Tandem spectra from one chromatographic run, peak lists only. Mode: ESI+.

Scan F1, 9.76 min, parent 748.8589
m (10-30%): 103.0766 115.0763 175.1340 223.1458 380.2472 467.8111 505.3368 679.4628 744.8324
s (>30%): 87.0449 108.0867 117.0894 745.1622 745.4944 745.8329 746.1707 746.5086 748.8574

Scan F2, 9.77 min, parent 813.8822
w (<10%): 398.9557 547.3643 549.3572 670.4510 687.1367 755.5191 794.5358 810.5273 810.5679
m (10-30%): 750.5145 765.1679 809.5557 809.8854 810.2153 811.5501 811.8890 812.2433
s (>30%): 813.8804

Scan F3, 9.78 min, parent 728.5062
m (10-30%): 115.0725 157.0991 248.1545 409.2653 424.2706 495.3238 511.3234
s (>30%): 81.0320 117.0900 175.1328 233.1733 395.2484 482.3109 525.8502 725.4808 725.8195 726.1495 726.4844

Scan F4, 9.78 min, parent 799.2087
w (<10%): 504.8344 744.8156 745.1548 750.1743 750.5131 750.8426 794.8744 795.1971 795.5033 795.5557 796.1971 796.2336 796.5474 796.5837 796.8823
m (10-30%): 797.2180 797.5519
s (>30%): 799.2079

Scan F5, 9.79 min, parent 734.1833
m (10-30%): 157.1221 166.1278 175.1315 375.2365 447.2899 460.7952 505.3376 679.4494 687.1522 732.4927 734.1897
s (>30%): 115.0744 117.0916 730.4916 730.8327 731.1651 731.4946 731.8300

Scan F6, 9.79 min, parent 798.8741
w (<10%): 117.0892 282.1854 525.3610 597.3954 687.1425 765.5247 795.0341 796.0401 796.5287 796.5754 797.0532 797.2130
m (10-30%): 780.2083 794.5278 794.8754 795.2048 795.5423
s (>30%): 798.8766

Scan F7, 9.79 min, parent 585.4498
w (<10%): 82.9509 126.0606 171.1393 278.2753 300.2905 319.1925 411.9378 415.2524 446.2945 505.0117 510.2714 530.3705 544.3386 556.3675 583.4141 583.4918 583.8790
s (>30%): 585.4510

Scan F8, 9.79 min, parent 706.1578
w (<10%): 101.0929 108.0865 117.0929 175.1341 195.1497 233.1770 438.2942 549.3578 686.7895 687.1308 687.4757 687.7973 701.8099 703.4886
m (10-30%): 703.1578
s (>30%): 702.1445 702.4802 702.8140

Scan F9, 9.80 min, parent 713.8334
m (10-30%): 99.0795 215.1458 267.1783 313.2010 380.2464 438.2829 547.3674 710.4719 712.1571
s (>30%): 101.0967 117.0914 157.1234 175.1324 409.2671 710.8030 711.1426 711.4847 711.8200

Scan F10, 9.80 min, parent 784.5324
w (<10%): 99.0785 137.1079 563.3720 686.8022 687.1340 730.8257 735.4838 736.5085 764.8680 780.2021 781.1955 781.5144 781.5544 782.8829
m (10-30%): 780.8726 782.5618
s (>30%): 780.5259 784.5304

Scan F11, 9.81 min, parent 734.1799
m (10-30%): 87.0418 233.1742 389.2487 665.4434 723.4984 731.8261
s (>30%): 99.0794 117.0917 175.1380 447.2939 679.4615 730.1660 730.4869 730.8282 731.1674 731.5031 732.1653 734.1760

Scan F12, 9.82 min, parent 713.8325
m (10-30%): 99.0781 101.0953 233.1771 243.1578 409.2674 525.3464 686.8045 687.4777 711.7123
s (>30%): 117.0895 175.1314 267.1742 679.4604 710.5019 710.8092 711.1429 711.4764 711.8123

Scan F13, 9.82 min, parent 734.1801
m (10-30%): 99.0800 101.0968 115.0739 117.0899 175.1356 186.1246 233.1764 305.8721 505.3292 705.4681 730.1483 731.5009 732.1632 732.4877
s (>30%): 730.4884 730.8223 731.1610 734.1831

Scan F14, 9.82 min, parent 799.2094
w (<10%): 99.0801 101.0938 302.2098 417.7739 468.8064 490.3178 563.3809 569.3925 687.1292 709.4765 745.1675 770.2089 795.5376 795.8658 797.2300
m (10-30%): 795.2054 797.5511
s (>30%): 799.2084

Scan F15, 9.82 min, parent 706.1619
w (<10%): 108.0865 175.1312 206.1397 277.1797 305.8647 704.4804
m (10-30%): 99.0791 115.0740 117.0901 686.8024 687.1276 687.4651 701.8187 703.1560 703.4892
s (>30%): 702.1450 702.4803 702.8129

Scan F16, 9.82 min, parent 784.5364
w (<10%): 99.0813 157.1226 233.1803 375.2521 540.3644 686.4719 725.8170 735.5117 735.8445 765.5108 780.1902 780.8673 781.5251 782.0472
m (10-30%): 780.5260 782.5460 782.8781
s (>30%): 784.5319

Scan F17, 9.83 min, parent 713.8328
m (10-30%): 81.0311 99.0798 166.1255 233.1729 267.1795 389.2487 409.2647 518.3388 525.3525 554.3667 712.1558
s (>30%): 117.0898 175.1322 273.1857 710.8123 711.1386 711.4806 711.8193

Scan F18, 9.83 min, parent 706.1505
w (<10%): 108.0852 233.1727 702.9827 703.7291
m (10-30%): 99.0787 117.0925 186.1227 686.7970 687.1336 687.4734 703.1489 703.4807 703.8177 704.4929
s (>30%): 702.1403 702.4806 702.8160 706.1514

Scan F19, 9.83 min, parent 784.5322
w (<10%): 157.1234 233.1779 266.1793 591.3856 730.1438 731.1517 731.4916 735.4890 735.8759 780.8664 781.0226 781.5409 781.6091 781.8914 782.5406
m (10-30%): 780.5292 782.8807
s (>30%): 784.5340

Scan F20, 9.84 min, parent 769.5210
w (<10%): 137.1063 267.1779 403.2398 410.2604 525.3555 686.8003 690.5346 720.8217 767.4858 767.8599
m (10-30%): 99.0812 750.5007 765.1838 766.5215
s (>30%): 765.5241 765.8476 766.1926 769.5236

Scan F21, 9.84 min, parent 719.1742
w (<10%): 233.1745
m (10-30%): 87.0443 99.0790 108.0864 115.0746 117.0881 157.1178 159.1396 175.1361 231.1614 371.2415 389.2525 686.4448 717.1525 717.4919
s (>30%): 716.1537 716.4850 716.8230

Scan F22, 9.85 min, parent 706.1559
w (<10%): 99.0796 157.1227 186.1273 447.2945 563.3781 703.4876 703.8284
m (10-30%): 117.0900 175.1335 686.8041 687.1401 687.4722 702.1431 703.1528 704.4901
s (>30%): 702.4808 702.8088 706.1462

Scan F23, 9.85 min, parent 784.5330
w (<10%): 89.0585 101.0986 117.0921 175.1317 554.3687 621.4204 649.4144 730.8226 736.5067 764.5251 780.2125 780.5278 780.8654 781.4907 781.5382 782.5458
m (10-30%): 782.8751
s (>30%): 784.5310

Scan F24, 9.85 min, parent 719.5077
m (10-30%): 101.0960 108.0876 409.2667 429.2821 433.2769 447.2945 505.3229 674.9504 679.4634 680.4601 715.8167
s (>30%): 157.1206 716.1487 716.4868 716.8179 717.1464 717.4980 719.5084

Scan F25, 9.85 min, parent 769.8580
w (<10%): 99.0779 195.1511 267.1766 273.1638 407.3035 716.1531 720.8148 721.1519 721.4849 750.2195 766.5082 767.8638 768.3159
m (10-30%): 750.8356 765.8564 766.1927 768.1864
s (>30%): 769.8575

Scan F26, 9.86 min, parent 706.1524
w (<10%): 101.0973 108.0866 115.0741 175.1328 233.1757 267.1807 505.3322 686.8102 703.4973 703.8331 704.4970
m (10-30%): 117.0899 687.1387 702.1441 702.8168 703.1523
s (>30%): 702.4783 706.1483

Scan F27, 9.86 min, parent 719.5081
m (10-30%): 267.1869 447.2989 621.4170 717.1508
s (>30%): 99.0798 108.0853 115.0786 166.1266 175.1324 233.1739 460.2987 489.3256 715.8112 716.1527 716.4823 716.8223 717.4963 719.5063

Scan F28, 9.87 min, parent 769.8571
w (<10%): 115.0733 117.0902 175.1335 340.2363 353.2435 473.3088 720.8218 721.1743 750.1694 750.5075 750.8378 765.5155 767.5283 767.5688 767.8624
m (10-30%): 765.8618 766.1945
s (>30%): 769.8561

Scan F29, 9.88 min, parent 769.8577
w (<10%): 99.0790 117.0893 267.1711 331.2056 351.2302 429.2813 721.1614 750.4943 765.5275 765.9947 766.5178 767.5340 768.0240
m (10-30%): 765.8553 766.1908 767.8754 768.2178
s (>30%): 769.8577

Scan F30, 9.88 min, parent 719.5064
s (>30%): 101.0944 115.0761 117.0906 159.1396 166.1256 175.1338 233.1749 438.7892 505.3263 547.3599 563.3793 621.4119 714.1523 716.1485 716.4926 716.8221 717.4829 719.5052

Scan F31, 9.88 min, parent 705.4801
w (<10%): 101.0978 108.0874 195.1520 447.3004 621.4158 686.8001 687.1305 703.1464
m (10-30%): 115.0759 117.0917 215.1483 233.1763 701.4757 702.4753 702.8154
s (>30%): 701.8094 702.1443 705.4751

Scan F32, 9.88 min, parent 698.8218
m (10-30%): 117.0879 267.1794 273.1832 291.2203 437.2832 445.2704 496.3242 640.9305 679.4576 695.4625
s (>30%): 233.1753 495.3199 505.3362 554.3730 696.1371 696.4698 696.7946 697.1358

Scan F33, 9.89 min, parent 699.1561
m (10-30%): 81.0314 99.0832 115.0747 117.0906 186.1221 247.1553 247.8317 305.8725 467.3138 621.4095 696.7117 697.4916
s (>30%): 175.1315 215.1447 696.1378 696.4681 696.8025 697.1418

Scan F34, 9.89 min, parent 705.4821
w (<10%): 175.1298 447.2946
m (10-30%): 108.0852 117.0903 233.1752 267.1749 563.3767 679.4584 686.8074 687.1486 687.7987 701.4695 702.8093 703.4897
s (>30%): 701.8118 702.1423 702.4756 705.4775

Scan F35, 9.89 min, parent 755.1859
w (<10%): 157.1069 313.1963 342.2179 701.4738 736.5018 752.8352
m (10-30%): 117.0905 563.3805 702.1475 735.4982 735.8410 736.1635 750.8560 751.8447 753.5273
s (>30%): 751.1760 751.5118 755.1797

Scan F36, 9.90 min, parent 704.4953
w (<10%): 108.0848 115.0725 137.1055 175.1332 195.8011 302.7080 387.2321 466.3048 621.4135 686.7989 687.4714 701.1323 702.8159
m (10-30%): 117.0910
s (>30%): 701.4767 701.8099 702.1459 702.4814

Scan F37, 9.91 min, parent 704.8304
w (<10%): 663.9315
m (10-30%): 99.0810 108.0855 117.0916 175.1313 215.1505 233.1777 267.1767 325.2218 563.3744 621.4150 679.4597 687.1360 702.8201
s (>30%): 701.4794 701.8127 702.1470 702.4860

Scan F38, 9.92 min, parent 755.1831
w (<10%): 117.0894 175.1316 233.1793 244.1677 351.2266 701.4683 735.4780 735.8386 736.1741 736.4992 752.1808 752.5176 753.0035 753.1915 753.5275
m (10-30%): 751.1777 751.5172
s (>30%): 755.1800

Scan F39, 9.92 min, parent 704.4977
w (<10%): 101.0938 186.1257
m (10-30%): 87.0447 115.0745 117.0928 175.1323 233.1736 305.8736 447.2914 505.3336 679.4681 686.8012 700.8135 702.8029
s (>30%): 701.4799 701.8125 702.1533 702.4800

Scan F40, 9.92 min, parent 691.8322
m (10-30%): 87.0453 99.0809 108.0843 117.0878 176.7942 215.1419 215.1633 233.1739 273.1861 302.2062 621.4105 687.4726 688.9629 689.2076
s (>30%): 687.8090 688.1365 688.4702 689.4559

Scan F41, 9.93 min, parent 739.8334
w (<10%): 101.0957 687.1389 687.4693 720.8151 721.1685 721.4838 735.4994 737.1664 737.5057 739.8347
m (10-30%): 686.7974 736.8368
s (>30%): 735.8325 736.1675 736.5037

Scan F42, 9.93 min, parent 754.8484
w (<10%): 101.0955 115.0706 117.0895 175.1308 217.1076 291.2168 686.8104 696.4715 706.4744 736.1711 750.5040 751.8484 752.5109 753.1949
m (10-30%): 751.5161
s (>30%): 750.8427 751.1777 754.8445

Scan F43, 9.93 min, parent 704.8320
m (10-30%): 101.0936 115.0776 186.1225 247.8308 363.9122 525.8503 563.3813 621.4149 704.8390
s (>30%): 117.0907 157.1236 175.1339 233.1763 679.4645 701.4777 701.8112 702.1465 702.4892

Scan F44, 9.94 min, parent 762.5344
m (10-30%): 157.1237 244.1693 388.2562 489.3305 540.3618 605.4157 705.4784 705.8066 736.1569 759.1741 759.8467
s (>30%): 706.1442 706.4812 706.8151 707.1513 759.5048 760.1783 760.5077

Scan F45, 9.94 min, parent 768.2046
w (<10%): 663.4716 718.9224
m (10-30%): 87.0455 115.0734 487.3217 706.1618 749.5103 750.1572 750.5164 764.1905 764.5225 765.8632 766.5179 766.5472
s (>30%): 764.8535 765.1860 765.5238 768.2056

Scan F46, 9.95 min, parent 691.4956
w (<10%): 176.1379 186.1282 195.1481 234.8370 291.2259 505.3391 687.1309 688.9875
m (10-30%): 87.0438 108.0880 137.1081 215.1517 233.1720 621.4122 688.4815
s (>30%): 687.4719 687.8061 688.1373

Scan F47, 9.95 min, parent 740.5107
w (<10%): 99.0806 117.0927 563.3813 721.8295 738.5128
m (10-30%): 175.1329 686.8079 687.1398 687.4685 720.8278 721.1624 736.1614 737.5120 738.8270
s (>30%): 736.5032 736.8380 737.1655 740.5025

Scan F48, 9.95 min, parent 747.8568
m (10-30%): 243.1560 380.2491 380.7508 679.4628 744.4499 744.5204
s (>30%): 157.1063 402.2610 447.2956 489.3147 721.4923 721.8278 744.8234 745.1630 745.5002 745.8215 746.0232 746.1696

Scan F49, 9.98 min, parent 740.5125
w (<10%): 99.0786 175.1358 215.1455 233.1708 686.8021 687.1378 721.1635 721.4987 721.8312 736.1756 737.5098 738.1675 738.5004
m (10-30%): 720.8174 737.1663
s (>30%): 736.4973 736.8352 740.5034

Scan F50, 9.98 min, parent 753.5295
w (<10%): 101.0947 108.0850 175.1410 621.4330 679.4673 721.8263 750.6059 751.8522 752.0008
m (10-30%): 749.5047 749.8331 751.1755 751.4655 751.5212 753.5281
s (>30%): 750.1726 750.5132 750.8393

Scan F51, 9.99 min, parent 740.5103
w (<10%): 81.0313 87.0449 108.0861 117.0901 137.1113 175.1327 505.3371 621.4177 686.7985 737.1654 737.5040 738.5164 738.8496
m (10-30%): 720.8275 721.1602 736.4990 736.8416
s (>30%): 740.5050

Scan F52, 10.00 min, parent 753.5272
m (10-30%): 253.8568 389.2483 409.2766 433.2760 447.2885 496.3349 521.3363 563.3735 619.3915 692.4888 706.8124 749.5250
s (>30%): 750.1735 750.5117 750.8431 751.1732 751.5063 753.5272

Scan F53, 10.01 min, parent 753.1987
m (10-30%): 166.1252 175.1338 233.1739 305.8721 431.9606 447.2849 576.3857 621.4119 706.1417 735.8446 751.4941
s (>30%): 749.5074 749.8347 750.1719 750.5114 750.8361 751.1795 753.1986

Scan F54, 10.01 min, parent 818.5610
w (<10%): 99.0780 706.1376 706.4910 754.8396 764.5074 815.5428 815.5841 815.8590 816.8972
m (10-30%): 720.8201 769.5250 784.5370 814.2138 814.5490 814.8777 815.2209 816.5795
s (>30%): 818.5494

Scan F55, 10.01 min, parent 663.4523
m (10-30%): 233.1767 277.8536 327.0791 351.2310 383.1435 439.2075 496.2684 552.3356 553.3578 607.3904 608.3952 659.9722 660.6169 661.1086 661.4514
s (>30%): 495.2692 551.3319 663.4451

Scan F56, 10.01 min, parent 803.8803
w (<10%): 139.0707 540.8500 679.4568 685.4347 754.8374 796.2277 799.1974 800.8367
m (10-30%): 784.5214 784.8616 800.0715 800.5427 801.6119 802.2201
s (>30%): 799.5450 799.8817 800.2046 803.8769

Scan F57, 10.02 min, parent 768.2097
m (10-30%): 99.0800 115.0748 191.0151 247.8239 380.7441 679.4591 730.8157 753.4904 764.1716 765.2527 765.5237 766.5358
s (>30%): 101.0728 764.5098 764.8485 765.1783 765.8442 768.2036

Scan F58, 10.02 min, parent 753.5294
m (10-30%): 87.0561 117.0914 233.1745 488.8098 680.4563 724.8203 735.8540 737.5051 749.5050 750.3107 751.1937 751.5153 751.5612
s (>30%): 749.8505 750.1711 750.5110 750.8411 753.5253

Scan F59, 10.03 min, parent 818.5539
w (<10%): 130.0979 664.4531 685.4468 690.4556 707.7990 742.4927 769.5189 813.6606 814.5651 814.8757 814.9372 815.5474 816.5681 816.6701
m (10-30%): 706.4727 814.2286 816.9018
s (>30%): 818.5533

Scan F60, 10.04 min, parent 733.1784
m (10-30%): 81.0326 99.0804 301.1961 409.7624 447.2944 460.2938 489.3180 518.8581 525.3630 688.4421 706.8111
s (>30%): 117.0904 305.8742 706.4818 730.1553 730.4930 730.8182 731.1520

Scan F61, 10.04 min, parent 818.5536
w (<10%): 117.0913 364.2625 504.8469 583.4033 685.4445 706.1401 706.4805 720.8353 764.8436 769.8618 781.5011 814.2188 814.5498 815.5316 816.2205 816.5729
m (10-30%): 816.9025
s (>30%): 818.5574

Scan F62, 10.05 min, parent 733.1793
m (10-30%): 117.0966 175.1377 233.1591 437.2723 460.2982 467.3123 563.3798 663.4448 688.4443 707.1522 707.4897 729.8239 731.5008
s (>30%): 706.8275 730.1491 730.4879 730.8247 731.1631

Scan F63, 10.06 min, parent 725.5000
w (<10%): 439.1975 495.2659 551.3298 607.3918 664.4607 706.1448 706.4850 722.4962
m (10-30%): 663.4557 687.4474 721.4933 721.8295 722.1625 725.4954
s (>30%): 685.4361 686.4409

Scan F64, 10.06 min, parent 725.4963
w (<10%): 439.2078 495.2686 551.3262 663.4554 664.4514 706.1523 706.4824 722.4910 723.5069
m (10-30%): 687.4446 721.4922 721.8277 722.1647 725.4933
s (>30%): 685.4359 686.4405

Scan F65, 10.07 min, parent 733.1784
s (>30%): 87.0429 99.0800 331.2153 380.2471 437.2747 460.3054 467.8133 489.8243 495.8275 505.3403 518.3464 518.8422 706.8253 707.1603 707.4914 730.1506 730.4929 730.8223

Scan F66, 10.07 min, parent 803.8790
w (<10%): 101.0924 519.3417 665.4426 706.1486 755.8499 774.1888 799.2184 799.5552 800.0634 800.2133 800.7499 801.0359 801.9031 802.2292
m (10-30%): 784.5228 799.8694 800.5477
s (>30%): 803.8818

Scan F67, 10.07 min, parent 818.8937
w (<10%): 177.1206 377.2686 447.2873 460.3006 621.4210 685.4378 691.9431 764.1796 770.1794 788.5360 798.8655 815.5704
m (10-30%): 706.4836 769.5123 816.5829 816.9010 817.2340
s (>30%): 818.8887

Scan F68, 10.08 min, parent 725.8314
w (<10%): 117.0914 439.2029 664.4662 706.1478 706.4822 706.8210 721.8314 722.1609 722.4928 723.4958
m (10-30%): 663.4536 687.4424 725.8282
s (>30%): 685.4345 686.4388

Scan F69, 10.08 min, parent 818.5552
w (<10%): 271.1558 306.2144 685.4285 690.9227 706.8437 739.1627 740.5033 753.9616 764.5220 769.5272 769.8596 770.1891 814.2401 814.5588 814.8888 816.5557 816.9138
s (>30%): 818.5544

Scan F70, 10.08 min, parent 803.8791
w (<10%): 214.1456 395.2604 652.4407 705.9826 706.4590 749.8228 750.5244 755.1779 799.5536 799.8690 800.0685 800.2070 800.5199 800.5756 801.5082 801.8831
m (10-30%): 802.2248
s (>30%): 803.8840

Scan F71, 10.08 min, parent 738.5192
m (10-30%): 115.0758 117.0891 228.1528 325.2098 339.8896 345.1721 438.2967 467.3043 621.4114 706.8089 720.8254 736.9904
s (>30%): 447.2945 735.4996 735.8343 736.1674 736.5022 738.5181

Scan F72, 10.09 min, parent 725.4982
w (<10%): 117.0902 495.2694 551.3280 663.4456 664.4607 687.4450 706.4873 706.8212 722.1610
m (10-30%): 721.4929 721.8268
s (>30%): 685.4356 686.4375 725.4954

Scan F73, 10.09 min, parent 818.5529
w (<10%): 387.2432 526.8845 540.8517 606.4221 621.4469 693.5073 744.6068 769.8391 789.2262 798.5330 809.0773 814.9273 815.5579 815.6213 815.7220 816.9061
m (10-30%): 816.5610
s (>30%): 818.5515

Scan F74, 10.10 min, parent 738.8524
m (10-30%): 87.0466 108.0851 117.0910 166.1289 271.1513 433.2766 447.2986 466.8018 563.3813 665.4414 680.4642 736.4956 736.8461
s (>30%): 735.5052 735.8320 736.1694 736.7374
